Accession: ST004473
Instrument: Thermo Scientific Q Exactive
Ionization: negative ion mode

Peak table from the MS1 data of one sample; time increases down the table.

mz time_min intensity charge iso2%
140.964 13.23 2.2e5 - -
194.906 13.26 1.3e6 - -
146.966 13.26 6.7e5 - -
126.905 13.26 3.7e5 - -
235.954 13.26 3.4e5 - -
236.953 13.26 3.3e5 - -
610.114 13.26 3.1e5 1 -
248.072 13.26 2.8e5 - -
278.001 13.26 2.3e5 - -
141.071 13.26 2.0e5 - -
129.056 13.29 6.1e5 - -
78.959 13.29 3.1e5 - -
244.113 13.29 3.0e5 - -
338.067 13.32 1.3e6 1 -
171.006 13.32 1.1e6 - -
323.029 13.32 1.0e6 1 -
147.947 13.32 4.2e5 - -
300.049 13.32 4.0e5 - -
214.833 13.32 3.9e5 - -
261.062 13.32 2.6e5 - -
174.016 13.32 2.1e5 - -
289.010 13.34 1.1e6 2 -
110.985 13.34 9.5e5 - -
296.052 13.34 5.1e5 - -
212.835 13.34 3.8e5 - -
429.105 13.34 2.1e5 - -
313.974 13.34 2.0e5 - -
601.009 13.34 2.0e5 - -
149.945 13.34 2.0e5 - -
333.060 13.38 7.9e5 1 -
535.085 13.38 7.8e5 2 -
205.035 13.38 5.9e5 1 -
78.959 13.38 5.8e5 - -
186.038 13.38 3.7e5 - -
166.975 13.38 3.3e5 - -
213.948 13.38 2.6e5 - -
540.054 13.40 7.2e5 1 -
92.975 13.40 2.2e5 - -
104.069 13.40 1.9e5 - -
318.096 13.43 6.2e5 - -
234.976 13.43 3.8e5 - -
361.139 13.43 2.3e5 - -
292.073 13.43 2.1e5 - -
187.109 13.46 2.6e5 - -
122.025 13.48 1.4e6 1 -
275.125 13.48 9.6e5 1 -
402.995 13.48 5.3e5 - -
445.054 13.48 5.2e5 - -
287.100 13.48 2.6e5 - -
275.078 13.48 1.9e5 - -
140.963 13.48 1.9e5 - -
639.106 13.51 1.6e6 2 -
668.564 13.51 1.5e6 1 -
667.566 13.51 1.4e6 - -
335.025 13.51 1.2e6 2 -
158.939 13.51 1.1e6 - -
640.104 13.51 1.1e6 2 -
689.047 13.51 9.1e5 1 46
247.971 13.51 4.7e5 - -
344.020 13.51 4.2e5 2 -
633.128 13.51 3.3e5 1 -
336.025 13.51 2.6e5 - -
345.018 13.51 2.4e5 - -
704.567 13.51 2.4e5 - -
679.055 13.51 2.3e5 - -
385.550 13.51 2.1e5 - -
586.527 13.54 8.2e5 2 -
587.526 13.54 4.2e5 - -
289.033 13.54 2.1e5 - -
259.023 13.57 1.3e6 1 -
174.992 13.57 1.1e6 - -
481.001 13.57 7.6e5 1 42
425.081 13.57 6.1e5 1 -
201.026 13.57 5.0e5 - -
527.971 13.57 4.4e5 - -
362.051 13.57 4.0e5 - -
541.022 13.57 4.0e5 - -
131.046 13.57 3.7e5 - -
132.982 13.57 3.5e5 - -
587.979 13.57 3.2e5 - -
132.030 13.60 1.4e6 1 -
111.009 13.60 9.5e5 - -
265.043 13.60 6.0e5 - -
293.486 13.60 2.9e5 - -
402.011 13.60 2.5e5 - -
263.476 13.60 2.3e5 - -
262.033 13.60 2.2e5 - -
482.962 13.63 1.1e6 1 -
197.895 13.63 9.5e5 1 -
765.042 13.63 7.3e5 1 49
252.491 13.63 5.8e5 - -
78.936 13.63 4.1e5 - -
709.123 13.63 3.5e5 1 -
184.986 13.63 3.0e5 - -
209.030 13.63 2.6e5 - -
863.020 13.63 2.4e5 - -
312.464 13.63 2.3e5 - -
357.000 13.63 2.3e5 - -
289.116 13.63 2.0e5 - -
86.000 13.66 1.7e6 - -
603.966 13.66 1.3e6 1 6
127.897 13.66 1.0e6 - -
202.012 13.66 4.3e5 - -
178.884 13.66 4.1e5 - -
442.017 13.66 3.8e5 - -
523.999 13.66 3.5e5 - -
194.858 13.66 3.3e5 - -
194.901 13.66 3.1e5 - -
78.985 13.66 2.9e5 - -
370.979 13.66 2.7e5 - -
198.893 13.66 2.5e5 - -
96.932 13.69 1.5e6 - -
254.959 13.69 6.8e5 - -
78.982 13.69 6.2e5 - -
701.943 13.69 3.6e5 - -
481.978 13.69 3.3e5 - -
404.054 13.69 3.1e5 - -
216.028 13.69 2.0e5 - -
116.983 13.69 1.9e5 - -
176.860 13.71 4.0e5 - -
278.950 13.71 2.8e5 - -
203.869 13.71 2.3e5 - -
392.905 13.71 2.0e5 - -
132.946 13.74 1.2e6 - -
159.965 13.74 7.1e5 - -
334.880 13.74 6.3e5 - -
212.835 13.74 3.3e5 - -
140.977 13.74 2.6e5 - -
294.872 13.74 2.4e5 - -
684.831 13.74 1.9e5 - -
75.009 13.77 1.0e6 - -
198.918 13.77 8.8e5 - -
512.823 13.77 7.3e5 1 -
586.855 13.77 7.2e5 - -
510.859 13.77 6.7e5 - -
414.846 13.77 6.0e5 - -
134.943 13.77 5.2e5 - -
198.983 13.77 4.6e5 - -
176.861 13.77 4.2e5 - -
549.103 13.77 3.7e5 - -
214.833 13.77 3.7e5 - -
610.800 13.77 3.4e5 - -
608.837 13.77 3.4e5 - -
194.844 13.77 3.2e5 - -
398.886 13.77 2.5e5 - -
236.903 13.77 2.4e5 - -
330.871 13.77 1.9e5 - -
451.126 13.80 1.1e6 - -
413.171 13.80 8.4e5 - -
195.035 13.80 7.6e5 - -
97.974 13.80 5.0e5 - -
521.983 13.80 3.9e5 - -
194.841 13.80 3.0e5 - -
78.932 13.80 2.6e5 - -
88.988 13.80 2.6e5 - -
450.123 13.80 2.2e5 - -
106.041 13.82 3.7e5 - -
97.043 13.82 3.6e5 - -
175.947 13.82 2.3e5 - -
96.933 13.85 1.6e6 - -
97.007 13.85 1.4e6 - -
195.032 13.85 6.0e5 - -
78.981 13.85 5.9e5 - -
353.150 13.85 4.5e5 - -
78.932 13.85 2.9e5 - -
215.838 13.85 2.3e5 - -
75.009 13.88 1.1e6 - -
80.963 13.88 3.7e5 - -
98.956 13.88 1.9e5 - -
265.075 13.88 1.9e5 - -
123.048 13.91 1.9e5 - -
126.905 14.00 5.3e5 - -
211.001 14.00 3.9e5 - -
78.936 14.00 3.3e5 - -
194.858 14.00 2.5e5 - -
140.012 14.02 1.0e6 - -
423.030 14.02 4.8e5 1 -
237.989 14.06 2.2e5 - -
96.939 14.14 1.6e6 - -
96.999 14.14 1.6e6 - -
126.905 14.14 5.4e5 - -
78.981 14.17 2.6e5 - -
106.041 14.19 4.1e5 - -
134.895 14.23 5.9e5 - -
116.929 14.28 7.2e5 - -
218.036 14.34 3.1e5 - -
74.025 14.37 7.3e5 - -
97.007 14.37 4.3e5 - -
475.990 14.37 3.0e5 - -
76.970 14.37 2.7e5 - -
324.083 14.40 2.6e5 - -
241.959 14.45 2.6e5 - -
242.201 14.45 2.5e5 - -
96.940 14.48 1.1e6 - -
378.013 14.48 8.4e5 - -
182.059 14.48 4.3e5 - -
122.985 14.48 4.0e5 - -
425.146 14.48 3.1e5 - -
362.039 14.48 2.9e5 - -
244.059 14.51 7.4e5 1 -
